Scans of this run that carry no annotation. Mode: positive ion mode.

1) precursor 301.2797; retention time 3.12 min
(245.036,100);
(256.148,18);
(217.179,9)

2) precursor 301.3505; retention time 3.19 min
(244.988,100);
(245.992,47)

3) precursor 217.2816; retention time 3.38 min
(205.086,100);
(204.086,95)

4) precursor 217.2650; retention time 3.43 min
(202.898,100);
(208.085,15)

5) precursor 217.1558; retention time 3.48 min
(206.086,100)

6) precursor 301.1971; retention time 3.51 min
(283.197,100);
(211.055,32);
(244.991,28);
(285.992,24);
(273.148,22)

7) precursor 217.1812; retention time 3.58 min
(207.117,100)

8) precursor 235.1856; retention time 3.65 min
(207.085,100)

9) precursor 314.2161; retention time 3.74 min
(296.049,100);
(278.063,26);
(248.035,17);
(297.014,9);
(220.023,6);
(249.059,5);
(294.898,4);
(218.992,4);
(254.116,3);
(297.255,3)

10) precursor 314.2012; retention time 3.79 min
(296.030,100);
(249.056,16);
(247.960,12);
(296.203,9);
(278.023,7);
(297.092,5);
(232.054,4);
(283.992,3);
(220.054,3)

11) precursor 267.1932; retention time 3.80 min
(239.057,100);
(237.057,55);
(238.171,18);
(205.930,15);
(230.037,12);
(222.142,10);
(209.168,9);
(249.054,3)

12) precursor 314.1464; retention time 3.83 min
(296.049,100);
(249.067,77);
(249.992,33);
(277.140,14);
(239.930,11);
(294.976,11);
(223.961,5);
(295.161,5);
(277.710,4);
(247.932,3)

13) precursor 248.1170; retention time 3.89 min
(230.042,100);
(219.023,99);
(245.055,94);
(214.680,79)

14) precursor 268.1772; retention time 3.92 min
(249.054,100);
(204.897,21)

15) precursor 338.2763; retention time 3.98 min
(321.084,100);
(293.121,24);
(320.124,15);
(279.054,9);
(278.038,6);
(322.114,6);
(321.359,4);
(205.999,3);
(304.156,3);
(207.083,3)

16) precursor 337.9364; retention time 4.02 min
(321.065,100);
(321.296,29);
(293.027,24);
(279.051,15);
(276.995,13);
(320.080,13);
(275.977,12);
(259.007,11);
(319.081,11);
(218.037,10)

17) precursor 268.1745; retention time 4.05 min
(227.179,100);
(251.054,78);
(209.055,28)

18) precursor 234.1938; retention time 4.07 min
(205.046,100);
(216.054,22)

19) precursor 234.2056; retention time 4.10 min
(216.199,100)

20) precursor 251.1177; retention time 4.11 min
(222.969,100);
(223.162,79);
(234.085,28);
(232.083,13)

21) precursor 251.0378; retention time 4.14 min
(223.109,100);
(234.086,53);
(233.055,31);
(206.113,29);
(204.023,24)

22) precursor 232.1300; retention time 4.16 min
(213.055,100)

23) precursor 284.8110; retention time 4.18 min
(268.099,100);
(212.058,61);
(240.088,42);
(236.148,24);
(248.023,20);
(224.054,20);
(208.148,16);
(257.147,16)

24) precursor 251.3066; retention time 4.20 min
(223.135,100);
(207.023,29);
(230.023,10);
(205.992,7)

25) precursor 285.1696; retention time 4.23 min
(212.032,100);
(257.094,58);
(268.041,58);
(266.141,29);
(222.148,18);
(266.992,17);
(212.234,16);
(240.055,14);
(269.148,14);
(267.223,9)

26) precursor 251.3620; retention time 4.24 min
(233.179,100);
(205.961,69);
(234.127,49);
(223.066,34)

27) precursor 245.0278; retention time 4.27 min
(226.982,100);
(217.086,32)

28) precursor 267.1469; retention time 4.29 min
(203.042,100);
(248.085,23);
(219.992,19);
(247.837,15);
(249.210,14);
(208.116,7);
(250.117,6);
(252.955,2)

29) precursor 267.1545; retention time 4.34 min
(203.028,100);
(204.054,24);
(247.148,19);
(248.095,9);
(245.898,8);
(243.055,8);
(243.776,2)

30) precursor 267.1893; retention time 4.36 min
(203.015,100);
(203.961,25);
(248.197,21);
(203.139,14)

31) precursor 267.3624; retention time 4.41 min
(203.009,100);
(203.938,15);
(250.087,12);
(249.145,2)

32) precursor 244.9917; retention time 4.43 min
(226.711,100);
(227.148,77);
(226.211,64)

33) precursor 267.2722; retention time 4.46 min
(203.035,100);
(204.092,32);
(251.210,11);
(204.180,4)

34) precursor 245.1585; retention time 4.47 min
(227.113,100);
(217.148,9);
(212.023,7)

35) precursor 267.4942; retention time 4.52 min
(203.019,100)

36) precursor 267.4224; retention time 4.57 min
(203.037,100);
(203.937,18);
(225.148,3);
(248.993,2)

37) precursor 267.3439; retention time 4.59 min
(203.022,100);
(204.005,11);
(233.804,7);
(220.960,6)

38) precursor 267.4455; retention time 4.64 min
(202.999,100);
(203.075,10);
(244.894,3)

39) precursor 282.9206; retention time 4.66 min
(254.994,100);
(269.054,80);
(265.186,75);
(264.103,70);
(271.930,48);
(208.023,45);
(223.117,35);
(247.092,24);
(247.283,16);
(219.208,5)

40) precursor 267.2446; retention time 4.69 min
(203.060,100);
(203.959,6);
(223.864,3)

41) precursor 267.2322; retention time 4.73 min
(203.009,100);
(254.992,15);
(231.054,12);
(208.992,10);
(204.084,4)

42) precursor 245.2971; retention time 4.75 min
(227.013,100);
(226.273,30);
(202.084,6)

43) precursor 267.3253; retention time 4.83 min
(203.047,100);
(249.273,7)

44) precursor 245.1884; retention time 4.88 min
(227.041,100);
(226.179,76);
(201.960,39)

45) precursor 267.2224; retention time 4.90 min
(203.027,100);
(249.086,11);
(220.023,7);
(257.055,6);
(248.109,5);
(252.928,5);
(229.929,3)

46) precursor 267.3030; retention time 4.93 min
(203.036,100);
(249.148,14);
(252.023,7);
(222.086,6);
(207.054,2)

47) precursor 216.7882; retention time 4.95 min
(204.461,100)

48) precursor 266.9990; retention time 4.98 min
(203.015,100);
(247.991,7);
(217.960,5);
(221.020,3);
(254.146,3)

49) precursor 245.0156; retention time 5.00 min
(227.026,100);
(226.109,62);
(229.930,25);
(236.988,4);
(202.050,3)

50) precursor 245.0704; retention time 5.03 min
(227.041,100);
(226.133,37);
(224.867,24);
(217.180,23);
(234.023,13);
(231.991,12);
(236.145,3)

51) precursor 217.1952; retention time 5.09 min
(207.992,100)

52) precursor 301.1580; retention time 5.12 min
(282.047,100);
(245.072,96);
(283.125,89);
(265.054,51);
(215.085,35);
(213.117,34);
(225.085,20);
(200.992,19);
(216.053,19);
(263.024,13)

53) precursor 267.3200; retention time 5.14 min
(202.984,100);
(249.117,20);
(220.930,18)

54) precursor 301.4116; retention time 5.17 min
(244.970,100);
(281.149,40);
(227.961,28);
(283.106,17);
(283.343,12);
(242.019,10);
(227.050,4);
(245.160,3)

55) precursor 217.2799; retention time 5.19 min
(206.992,100)

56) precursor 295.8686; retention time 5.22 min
(239.111,100);
(271.992,52);
(266.929,43);
(277.177,36);
(232.086,35);
(282.898,33);
(278.179,28);
(225.085,26)

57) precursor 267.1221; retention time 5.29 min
(203.026,100);
(257.183,20);
(248.117,12);
(252.867,10);
(264.086,10);
(222.053,6);
(220.116,4);
(249.052,2)

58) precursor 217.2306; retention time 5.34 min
(202.023,100);
(203.897,53)

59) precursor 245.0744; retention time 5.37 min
(202.992,100);
(216.992,78);
(216.086,58);
(223.991,49);
(227.090,44);
(226.867,32)

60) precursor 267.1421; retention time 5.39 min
(203.003,100);
(249.023,13);
(220.086,13);
(253.054,8);
(234.252,5);
(220.773,3)

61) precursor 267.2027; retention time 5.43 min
(203.028,100);
(257.148,3);
(258.180,2)

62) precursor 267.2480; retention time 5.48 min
(202.984,100);
(257.266,20);
(254.905,7);
(249.117,5);
(247.967,4);
(248.163,4);
(207.086,4);
(204.023,3)

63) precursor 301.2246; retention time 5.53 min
(283.148,100);
(244.838,49);
(239.918,47);
(254.117,41);
(282.075,31);
(284.117,31);
(286.033,27);
(205.086,16);
(245.047,13);
(257.899,8)

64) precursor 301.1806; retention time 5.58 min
(283.092,100);
(282.113,62);
(286.898,57);
(245.054,50);
(206.085,46);
(228.961,42);
(289.023,28);
(257.147,18);
(283.900,17);
(213.083,13)

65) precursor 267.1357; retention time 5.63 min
(203.011,100);
(254.984,21);
(249.054,18);
(257.245,17);
(203.184,16);
(206.054,15);
(204.018,10)

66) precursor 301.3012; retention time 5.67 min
(230.242,100);
(245.156,93);
(244.965,75);
(284.086,74);
(282.227,35);
(225.210,23);
(273.930,19);
(216.954,13);
(229.142,11);
(283.144,8)

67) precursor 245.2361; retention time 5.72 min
(226.155,100);
(225.429,64);
(227.012,43)

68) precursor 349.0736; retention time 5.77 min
(218.951,100);
(331.074,45);
(237.005,23);
(219.174,16);
(330.090,11);
(316.992,9);
(217.046,8);
(292.973,8);
(285.055,7);
(338.024,7)

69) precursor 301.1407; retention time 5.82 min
(244.986,100);
(288.176,60);
(282.084,57);
(240.898,51);
(272.148,39);
(240.026,35);
(259.117,27);
(245.157,27);
(277.054,27);
(255.180,20)

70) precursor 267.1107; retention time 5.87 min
(203.046,100);
(220.054,37);
(253.038,22);
(257.209,7);
(251.898,5)

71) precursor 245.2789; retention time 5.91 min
(226.974,100);
(227.107,23);
(231.197,7)

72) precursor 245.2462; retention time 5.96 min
(227.093,100);
(203.023,69);
(217.054,21);
(243.083,9)

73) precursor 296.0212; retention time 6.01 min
(239.130,100);
(278.221,63);
(280.898,58);
(209.898,42);
(286.275,36);
(207.035,35);
(250.929,31);
(292.992,31);
(277.136,30);
(206.054,24)

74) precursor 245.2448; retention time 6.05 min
(227.055,100);
(225.909,44);
(226.104,28);
(200.015,4)

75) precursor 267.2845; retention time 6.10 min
(202.979,100);
(203.991,6);
(229.864,4)

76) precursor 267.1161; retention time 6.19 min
(203.018,100);
(234.123,15);
(210.023,14);
(248.024,9);
(253.054,5);
(249.205,3)

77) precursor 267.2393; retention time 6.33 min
(203.000,100);
(203.887,9);
(206.960,6);
(263.962,3);
(248.022,2);
(220.022,2)

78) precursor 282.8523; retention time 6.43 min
(265.238,100);
(259.002,98);
(264.030,97);
(239.946,83);
(240.079,39);
(220.084,35);
(218.993,28);
(260.929,25);
(247.191,22);
(252.085,20)

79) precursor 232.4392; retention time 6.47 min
(222.055,100);
(214.148,92);
(218.960,59)

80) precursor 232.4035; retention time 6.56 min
(214.117,100)

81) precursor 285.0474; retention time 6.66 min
(212.009,100);
(257.007,48);
(268.030,42);
(240.077,29);
(228.023,27);
(266.205,15);
(226.117,9);
(267.023,7);
(271.086,6);
(269.116,6)

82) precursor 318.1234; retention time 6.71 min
(299.078,100);
(217.063,34);
(300.108,23);
(261.094,23);
(211.106,21);
(247.023,14);
(301.051,14);
(224.056,12);
(295.008,11);
(259.117,11)

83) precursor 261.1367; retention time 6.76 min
(233.021,100);
(234.054,72);
(247.779,65);
(231.961,49);
(215.054,49);
(241.995,36);
(242.166,29);
(244.023,15);
(227.957,7);
(217.895,6)

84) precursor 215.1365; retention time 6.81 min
(211.617,100)

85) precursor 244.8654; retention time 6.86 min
(230.961,100);
(216.055,91);
(226.054,73);
(229.961,42);
(202.960,32);
(217.146,17)

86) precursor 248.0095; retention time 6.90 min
(229.112,100);
(200.772,43)

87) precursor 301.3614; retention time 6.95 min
(246.054,100);
(286.991,50);
(283.010,47);
(240.898,44);
(205.023,28);
(260.305,17);
(215.055,10)

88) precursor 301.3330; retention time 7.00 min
(239.180,100);
(245.093,87);
(215.000,56);
(283.068,43);
(284.085,42);
(214.148,25);
(255.023,23);
(284.316,23);
(258.961,19);
(241.867,19)

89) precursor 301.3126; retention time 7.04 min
(283.130,100);
(211.054,75);
(244.992,70);
(271.023,51);
(215.148,29);
(240.178,25);
(282.211,24);
(284.149,24);
(285.086,16);
(283.243,13)

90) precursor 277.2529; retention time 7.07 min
(231.076,100);
(249.040,81);
(258.081,81);
(259.055,43);
(247.022,13);
(205.053,10);
(256.834,3)

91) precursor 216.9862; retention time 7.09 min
(203.021,100)

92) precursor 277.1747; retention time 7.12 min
(260.090,100);
(249.093,87);
(258.114,63);
(259.054,57);
(204.032,50);
(248.147,43);
(215.867,37);
(200.867,23);
(235.207,19);
(232.114,16)

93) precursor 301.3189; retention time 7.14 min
(245.028,100);
(236.989,27);
(284.137,22);
(204.991,20);
(282.990,19);
(257.205,9);
(275.113,6)

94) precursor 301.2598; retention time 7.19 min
(281.304,100);
(258.117,57);
(291.022,53);
(225.022,50);
(282.215,50);
(242.022,38);
(264.179,30);
(282.289,15);
(282.922,10)

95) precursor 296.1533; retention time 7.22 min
(239.148,100);
(221.086,49);
(207.086,24);
(277.053,23);
(279.087,11)

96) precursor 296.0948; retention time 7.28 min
(277.113,100);
(231.086,75);
(239.159,51);
(261.992,17);
(250.085,16);
(268.023,14);
(263.086,9);
(249.115,4)

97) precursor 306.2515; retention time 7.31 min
(273.992,100);
(288.066,79);
(287.838,66);
(203.117,48);
(270.085,39);
(247.929,26);
(242.960,22);
(267.959,10)

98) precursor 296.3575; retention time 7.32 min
(235.992,100);
(239.175,46);
(272.835,37);
(260.086,32);
(263.023,30);
(249.993,30);
(221.132,19);
(211.991,12);
(285.210,11);
(278.051,6)

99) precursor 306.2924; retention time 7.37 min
(270.086,100);
(288.055,77);
(229.992,44);
(260.035,30);
(278.155,29);
(286.969,23);
(241.085,18);
(277.064,16);
(246.086,10);
(246.961,6)

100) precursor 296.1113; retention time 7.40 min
(238.992,100);
(236.996,81);
(279.054,59)

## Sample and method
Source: Salinispora
Acquired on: amaZon X
Preparation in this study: Crude extracts of Salinispora cultures analysed by LC-MS/MS in positive mode on an amaZon X ion-trap instrument.
Material: crude extract of culture
Method: positive mode, amaZon X ion trap
Data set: Salinispora species from Brazil
Repository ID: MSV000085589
